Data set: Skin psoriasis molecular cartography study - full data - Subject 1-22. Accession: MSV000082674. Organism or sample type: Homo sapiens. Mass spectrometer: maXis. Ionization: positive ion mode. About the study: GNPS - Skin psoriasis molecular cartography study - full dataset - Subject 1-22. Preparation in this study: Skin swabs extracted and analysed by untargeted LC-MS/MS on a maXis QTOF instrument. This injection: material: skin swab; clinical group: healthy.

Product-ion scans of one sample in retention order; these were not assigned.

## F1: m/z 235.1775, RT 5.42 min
m/z: 235.1799 86.0973 137.1294 218.1060 126.0272 127.1276 200.0774 199.0896
Relative intensity: 10000 1445 475 330 311 260 254 228

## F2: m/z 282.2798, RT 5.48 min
m/z: 252.2644 95.0823 139.1085 139.8926 254.2875
Relative intensity: 10000 4388 3494 2844 2681

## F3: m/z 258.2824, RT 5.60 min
m/z: 258.2804 113.1323 89.0573 198.9129 256.3038 151.1105 181.1556 163.1433 174.9805 191.0184
Relative intensity: 10000 694 673 631 631 589 526 473 473 273

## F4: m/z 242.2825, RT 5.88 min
m/z: 242.2813 242.1521 241.0913 242.2142
Relative intensity: 10000 917 865 398

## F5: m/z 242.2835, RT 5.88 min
m/z: 242.2873 221.0243 192.9875
Relative intensity: 10000 1343 1123

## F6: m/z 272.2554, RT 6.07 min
m/z: 272.2594 270.3111 234.9976 254.2564 255.2370
Relative intensity: 10000 2483 1218 1100 679

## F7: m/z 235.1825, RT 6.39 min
m/z: 235.1824 86.0945 190.1291 151.0091 207.9494 217.2037 177.0250
Relative intensity: 10000 1758 801 500 456 367 256

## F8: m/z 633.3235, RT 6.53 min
m/z: 633.3240 513.3734 117.0938 175.1295 301.1407 184.1257 115.0748 431.2053 221.1560 317.1725 432.2473 134.0881 288.1647 481.2512 553.4331 421.2310 307.2251 225.1573
Relative intensity: 10000 1974 1205 1033 1033 941 848 848 781 768 768 755 662 662 662 649 636 623

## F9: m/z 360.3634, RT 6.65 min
m/z: 268.3018 91.0543 259.1668 301.1433 233.1535 267.2295 269.3009
Relative intensity: 10000 7186 4814 3852 3480 3407 3332

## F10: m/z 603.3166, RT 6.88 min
m/z: 603.3192 523.4354 162.1343 101.0604 483.3661 302.2189 167.0751 239.0885 523.4176 189.1119 209.1517 177.1091 207.0977 601.4005 133.0871 155.0329 273.2053 601.3395
Relative intensity: 10000 914 786 765 744 680 670 627 606 521 521 510 510 510 500 478 468 457

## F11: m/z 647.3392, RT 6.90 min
m/z: 647.3387 527.3910 239.0819 567.4556 261.1027 290.2193 394.3013 375.1981 645.4367 169.0813 291.2242 533.3916 645.3788 117.0924 389.1998 567.3846 189.0847 479.3213
Relative intensity: 10000 1186 372 235 206 199 196 186 171 168 163 163 161 158 153 153 150 150

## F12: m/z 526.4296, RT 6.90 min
m/z: 510.4080 509.4004 177.1170 191.1384 451.3124 327.2017 316.2865 511.3483 199.0605 148.1243 473.3364 209.0351 213.1166 237.1809 315.2774 524.4000 360.3249 268.0275
Relative intensity: 10000 8477 5015 2826 2797 2594 1816 1816 1701 1586 1528 1499 1499 1499 1499 1441 1384 1268

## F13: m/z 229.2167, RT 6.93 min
m/z: 173.1548 95.0853 111.1164 98.1023 195.1044 85.1013 103.0724 209.1878
Relative intensity: 10000 6392 6392 5879 4845 4745 4228 3196

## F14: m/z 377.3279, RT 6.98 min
m/z: 377.3309 133.0868 195.1246 357.2967 235.0981 272.2670 210.0946 89.0596 107.0627 177.1124 232.1789 99.1196 203.1328 228.2368 375.3370 175.1121 335.1515
Relative intensity: 10000 5171 3369 1777 1592 1592 1406 1379 1379 1326 1220 1194 1141 849 849 690 690

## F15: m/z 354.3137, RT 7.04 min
m/z: 331.3032 313.2926 332.3062 99.0444 131.0886 97.0152 191.1532 135.1179 350.3159 77.0059 129.0776 285.2660 310.1637 95.0141 117.0781 207.2052 243.2156 333.3093
Relative intensity: 10000 2539 2175 662 652 635 616 598 580 553 508 490 481 471 453 453 426 426

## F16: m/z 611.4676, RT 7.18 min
m/z: 611.4667 133.0856 177.1131 327.2076 167.1074 569.3088 285.2792 259.0256 286.2856 117.0965 95.0830 284.1662 205.1432 335.2231 320.1570 524.4236 237.1368 221.1380
Relative intensity: 10000 3252 3154 2451 2185 2039 1942 1918 1771 1724 1699 1626 1554 1359 1335 1335 1311 1287

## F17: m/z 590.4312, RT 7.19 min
m/z: 590.4346 411.3600 412.3617 429.3725 405.3603 412.3213 573.4486 111.0474 459.3242 187.0976 399.2763 569.3486 95.0845
Relative intensity: 10000 3767 944 254 221 221 191 188 175 172 169 169 158

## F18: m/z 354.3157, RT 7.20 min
m/z: 331.3020 354.3147 332.3062 117.0747 97.0490 109.0986 149.0961 271.2506 131.0907 251.1256 338.3409 113.0815 237.2017 116.0711 173.1366 349.3177 337.1953 275.2376
Relative intensity: 10000 7314 3120 1829 1074 1030 886 871 827 827 784 769 769 624 595 551 537 522

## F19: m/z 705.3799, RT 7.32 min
m/z: 705.3862 585.4338 239.0946 625.5018 283.1683 626.4920 263.1609 99.0827 257.0094 113.0952 446.2192 288.1383 603.4521 133.0825 525.3568 221.1296 313.1714 563.3467
Relative intensity: 10000 1433 544 425 406 349 268 260 249 238 230 226 207 203 199 191 191 191

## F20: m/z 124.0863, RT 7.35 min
m/z: 124.0873 124.0387
Relative intensity: 10000 2471

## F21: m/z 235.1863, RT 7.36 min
m/z: 86.0996 231.0474
Relative intensity: 10000 2936

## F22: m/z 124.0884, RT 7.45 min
m/z: 124.0890 124.0352 123.0866 124.2698
Relative intensity: 10000 3000 787 321

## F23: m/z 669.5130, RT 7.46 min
m/z: 669.5224 221.1372 133.0895 353.2204 299.2884 343.2091 177.1047 343.3152 327.2191 211.0913 217.1563 387.3428 223.1455 349.2724 287.2054 428.3819 219.1203 327.1904
Relative intensity: 10000 9336 9102 4360 4124 3508 3413 3364 3223 3081 3081 3032 2891 2844 2749 2749 2654 2607

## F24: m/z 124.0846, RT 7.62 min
m/z: 124.0893 124.0337
Relative intensity: 10000 1506

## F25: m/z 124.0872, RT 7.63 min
m/z: 124.0875 83.1659
Relative intensity: 10000 502

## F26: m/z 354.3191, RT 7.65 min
m/z: 354.3188 331.3033 332.3056 313.2927 131.0872 99.0621 349.3129 269.2320 315.2969 323.2354 183.0550 95.0166 165.0971 123.1166 114.0790 117.0711 147.0777 150.0956
Relative intensity: 10000 8350 1643 1445 1224 544 490 478 472 472 430 424 418 406 388 388 388 346

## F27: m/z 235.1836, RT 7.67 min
m/z: 235.1817 86.0954 212.9547 219.0547 190.0716
Relative intensity: 10000 1414 362 356 294

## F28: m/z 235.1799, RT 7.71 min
m/z: 235.1770 189.1368 157.1382 179.1808 86.0950
Relative intensity: 10000 1199 959 904 756

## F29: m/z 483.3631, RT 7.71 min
m/z: 483.3658 189.1144 481.3490 125.0993 125.0708 129.0530 207.1377 190.1178 382.2830 241.2081 480.3472 97.0987 398.2435 219.1802 322.3094 429.2448 143.1057 210.1156
Relative intensity: 10000 3486 1812 1129 1092 931 844 732 732 707 670 657 645 608 608 521 496 496

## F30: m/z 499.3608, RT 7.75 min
m/z: 499.3629 497.3592 496.3575 483.3778 381.2864 227.1283 189.1629 465.3571 97.1032 227.0851 187.1004 187.1394 445.3720 478.3859 178.0981 497.1603 382.2783 421.3638
Relative intensity: 10000 1139 752 632 485 436 409 365 316 311 305 305 294 267 240 218 213 213

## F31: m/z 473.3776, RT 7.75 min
m/z: 455.3766 313.2732 239.2350 456.3816 234.1259 471.3624 218.1482 237.0812 95.0854 181.1206 337.2867 211.0910 259.1187 411.3344 217.1431 314.2746 283.1280 240.2319
Relative intensity: 10000 6753 3201 2920 2126 1940 1753 1729 1495 1401 1401 1378 1378 1262 1168 1121 981 958

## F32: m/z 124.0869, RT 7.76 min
m/z: 124.0870 84.0549
Relative intensity: 10000 437

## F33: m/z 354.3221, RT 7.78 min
m/z: 354.3169 331.3031 332.3071 313.2911 349.3140 314.2897 245.2228 95.0183 350.3156 333.2947 89.0414 96.0159 117.0718 147.0814 230.1434 279.2824 95.0865 111.1137
Relative intensity: 10000 9414 2524 1580 1429 670 642 536 480 441 430 385 380 374 369 335 329 324

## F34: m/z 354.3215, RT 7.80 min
m/z: 331.2967 332.3067 349.3018 127.0958 313.2982 297.2819 99.0711 101.0412 147.0832 121.0703 290.2482 333.3009 177.1670 117.0714 295.1341 303.2667 266.2596 131.0968
Relative intensity: 10000 2380 2365 2012 1873 1106 1060 1060 983 968 952 829 799 707 645 645 630 599

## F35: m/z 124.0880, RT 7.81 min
m/z: 124.0877 107.0632
Relative intensity: 10000 242

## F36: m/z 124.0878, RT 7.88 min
m/z: 124.0861 107.0486
Relative intensity: 10000 294

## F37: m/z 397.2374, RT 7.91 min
m/z: 397.2341 329.1691 139.1433 340.3171 267.1310 377.3436 296.2970 189.0107 184.8925 338.2829 325.1545 395.0912
Relative intensity: 10000 1646 1594 1569 1367 1139 1063 1038 987 709 633 354

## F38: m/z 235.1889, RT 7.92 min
m/z: 86.0969 173.0847 191.0097
Relative intensity: 10000 2787 865

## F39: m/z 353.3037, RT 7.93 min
m/z: 353.3027 331.3014 313.2902 332.3057 349.3189 149.0993 95.0158 131.0796 197.2255 162.1031 314.2949 181.1137 223.2457 165.1010 253.2986 100.0649 254.2980 125.1301
Relative intensity: 10000 4307 709 511 406 298 280 211 201 177 175 164 164 157 144 134 134 118

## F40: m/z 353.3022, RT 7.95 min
m/z: 353.3031 331.3034 332.3075 313.2953 99.0628 349.3174 95.0109 115.0586 314.2812 99.1142 314.3064 121.0709 310.0690 211.1497 99.0441 179.0563 329.2920 165.0886
Relative intensity: 10000 1528 551 437 208 178 130 123 116 114 113 107 100 97 95 88 85 81

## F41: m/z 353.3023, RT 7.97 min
m/z: 353.3023 331.3040 313.2950 332.3016 349.3261 251.2725 295.2865 351.2160 237.1075 191.1051 85.0493 350.3191 101.0432 113.0245 241.1628 121.0663 169.0868 229.1358
Relative intensity: 10000 2350 604 354 219 190 190 169 165 148 135 125 123 121 117 112 112 106

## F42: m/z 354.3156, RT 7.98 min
m/z: 354.3142 331.3018 313.2888 332.3029 131.0871 117.0744 147.0826 314.2921 349.3089 87.0241 107.0845 153.0943 333.3000 135.0853 89.0459 258.2387 139.1521 231.2070
Relative intensity: 10000 8183 2293 1842 1071 616 558 553 495 388 388 361 352 348 321 290 281 281

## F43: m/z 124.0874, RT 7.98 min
m/z: 124.0872 115.9600
Relative intensity: 10000 158

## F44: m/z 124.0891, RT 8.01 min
m/z: 124.0872 124.0367 123.9827 123.0840 123.9446
Relative intensity: 10000 1102 260 226 192

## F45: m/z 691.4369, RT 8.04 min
m/z: 691.4421 689.4626 209.0749 689.4974 507.3610 505.3437 689.9113 435.1987 533.3757 313.1748 437.2188 503.3340 225.1110 250.1151 506.3570 432.4045 483.3742 504.3318
Relative intensity: 10000 872 706 626 524 467 461 410 387 364 364 364 319 307 307 296 290 290

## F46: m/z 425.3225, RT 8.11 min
m/z: 425.3253 143.0717 205.1862 423.2368 266.7730 305.1433 125.0623 203.1830 206.1944 107.0897 423.3057 208.1815 234.2003 265.1474 255.2080 285.2619 324.3317 342.2850
Relative intensity: 10000 765 721 685 547 459 437 423 423 394 379 357 357 328 292 292 284 284

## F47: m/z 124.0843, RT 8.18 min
m/z: 124.0867 124.0374 123.0906
Relative intensity: 10000 1720 406

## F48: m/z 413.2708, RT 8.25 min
m/z: 413.2660 411.3452 301.1412 330.1700 128.1123 311.1422 137.0114 269.2059 257.1910 248.0524 247.8865 230.1096 171.0144 184.8888 271.1087 329.1663 411.4149 411.1863
Relative intensity: 10000 2822 572 243 234 231 180 171 168 161 155 152 142 142 142 142 130 120

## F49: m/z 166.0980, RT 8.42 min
m/z: 166.0968 124.0894 120.0769 149.0723 151.0064 125.0892 125.0683 107.0607
Relative intensity: 10000 1791 600 569 430 423 300 277

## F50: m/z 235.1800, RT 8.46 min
m/z: 235.1813 86.0987
Relative intensity: 10000 1166

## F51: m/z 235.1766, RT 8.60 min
m/z: 86.0982 86.1152 149.0578 219.2088 190.0184 171.9507
Relative intensity: 10000 1978 1839 1142 1058 1030

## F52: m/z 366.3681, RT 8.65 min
m/z: 366.3723 284.2943 181.0823 286.2979 257.0515 304.1071 289.1202 237.1024 285.3151 279.0981 200.1995 347.3203 285.2205 253.1054
Relative intensity: 10000 3032 571 571 443 433 423 414 364 345 276 256 167 128

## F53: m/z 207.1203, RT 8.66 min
m/z: 207.1233 165.1141 166.0954 125.0718 104.0400 147.0903 166.1297 167.0754
Relative intensity: 10000 4102 1664 654 624 624 535 505

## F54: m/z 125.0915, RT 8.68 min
m/z: 124.0877 125.0864 124.0327 124.0513 124.1608
Relative intensity: 10000 1748 593 189 108

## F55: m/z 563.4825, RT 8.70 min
m/z: 255.2677 313.3134 197.2239 563.4867 310.3075 281.2944 213.2268 283.2766 561.4200 282.2750 95.0513 299.1037 371.3676 399.3296 117.0868 348.1418 233.1740 385.1763
Relative intensity: 10000 6372 5239 4695 3401 2971 2881 2766 2200 1859 1814 1724 1724 1632 1587 1451 1406 1406

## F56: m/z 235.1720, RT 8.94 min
m/z: 86.0962 190.0210 147.0776 210.9545 148.0148 217.1564
Relative intensity: 10000 6834 3671 2485 1638 1299

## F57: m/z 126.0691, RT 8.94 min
m/z: 126.0669 125.0840 126.0954 126.0311 125.0439 126.1226
Relative intensity: 10000 6392 2157 750 484 219

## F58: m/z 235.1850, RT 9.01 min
m/z: 86.0956 127.1468 169.0295
Relative intensity: 10000 1415 1011

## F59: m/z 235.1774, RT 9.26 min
m/z: 235.1800 86.0953 190.0270 179.0457 87.1006 190.1645 154.9439 218.1343 191.0124 192.8954 74.9791 152.0606
Relative intensity: 10000 1720 225 164 148 143 133 127 103 103 90 79

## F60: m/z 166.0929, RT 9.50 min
m/z: 124.0856 149.0766
Relative intensity: 10000 2513

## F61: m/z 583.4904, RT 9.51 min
m/z: 583.4910 211.0448 80.9453 273.1709 329.1567 253.1442 485.3160 233.0288 361.1649 256.9648 299.3160 439.2421 384.7303 581.3139 166.0930 124.0857 338.2093 246.9850
Relative intensity: 10000 236 204 200 190 174 164 161 157 151 151 141 128 125 121 118 118 108

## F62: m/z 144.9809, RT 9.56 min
m/z: 144.9835 121.9654 85.0418 104.0466 102.0639 128.0712 131.9612
Relative intensity: 10000 5537 2520 1404 906 814 656

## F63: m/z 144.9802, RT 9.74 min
m/z: 144.9832 121.9646 103.9534 104.0450 105.9574 131.9631
Relative intensity: 10000 4685 1221 1186 628 488

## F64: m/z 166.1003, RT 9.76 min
m/z: 166.1002 124.0889 125.0744 148.0931
Relative intensity: 10000 3623 390 292

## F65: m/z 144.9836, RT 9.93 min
m/z: 121.9651 131.9602 103.9556 103.0511 104.0420 117.9817
Relative intensity: 10000 1823 1601 1220 998 476

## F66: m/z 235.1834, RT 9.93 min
m/z: 235.1807 86.0964 169.0334 148.0199 87.9746 190.0217 191.0134 190.1586
Relative intensity: 10000 2817 526 466 460 413 333 260

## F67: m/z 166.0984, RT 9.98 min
m/z: 166.0953 124.0878 125.0856 84.0422 126.0859
Relative intensity: 10000 3228 688 602 210
